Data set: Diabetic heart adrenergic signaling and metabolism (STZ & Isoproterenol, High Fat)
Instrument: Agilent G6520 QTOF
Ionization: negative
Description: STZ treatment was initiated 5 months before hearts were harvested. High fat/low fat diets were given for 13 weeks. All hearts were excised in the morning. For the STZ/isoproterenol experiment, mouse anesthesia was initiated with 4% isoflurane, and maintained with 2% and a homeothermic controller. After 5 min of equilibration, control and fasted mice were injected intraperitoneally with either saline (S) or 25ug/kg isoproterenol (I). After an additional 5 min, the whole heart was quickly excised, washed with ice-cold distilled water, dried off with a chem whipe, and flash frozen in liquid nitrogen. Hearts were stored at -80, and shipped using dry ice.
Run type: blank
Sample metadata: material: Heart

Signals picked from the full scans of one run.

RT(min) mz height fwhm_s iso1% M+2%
3.78 527.411 2.4e3 13 39 -
3.78 368.264 2.0e3 9 - -
3.78 661.376 1.8e3 12 51 -
3.78 327.268 1.7e3 8 - -
3.80 378.087 3.8e3 8 32 -
3.80 788.503 3.6e3 38 - -
3.80 285.085 2.1e3 10 - -
3.80 453.343 1.6e3 9 - -
3.81 247.159 4.6e3 8 18 -
3.81 473.330 3.7e3 11 46 -
3.83 415.307 2.8e3 10 - -
3.83 351.309 2.5e3 20 - -
3.83 407.252 1.6e3 5 - -
3.85 269.136 2.8e3 30 - -
3.85 1148.170 2.7e3 8 39 -
3.85 427.209 2.5e3 4 - -
3.85 850.529 2.0e3 35 - -
3.85 789.518 1.7e3 26 - -
3.86 108.016 4.0e3 9 - -
3.86 193.079 2.5e3 11 - -
3.86 311.148 2.4e3 13 - -
3.86 297.124 2.2e3 5 - -
3.86 867.531 1.4e3 34 61 -
3.88 411.168 3.7e3 10 32 29
3.88 342.250 2.7e3 12 - -
3.88 327.228 2.3e3 5 - -
3.88 203.989 2.1e3 4 - -
3.88 101.018 2.0e3 60 - -
3.90 429.354 1.9e3 13 - -
3.90 285.091 1.7e3 9 - -
3.90 531.269 1.7e3 8 - -
3.91 509.270 6.1e3 10 30 -
3.91 864.546 5.0e3 32 61 -
3.91 792.488 3.1e3 35 43 -
3.91 511.284 2.1e3 13 - -
3.93 368.097 5.8e3 45 - -
3.93 765.504 2.7e3 9 71 -
3.95 229.134 3.4e3 10 - -
3.95 441.115 3.3e3 29 32 48
3.95 311.140 2.1e3 17 - -
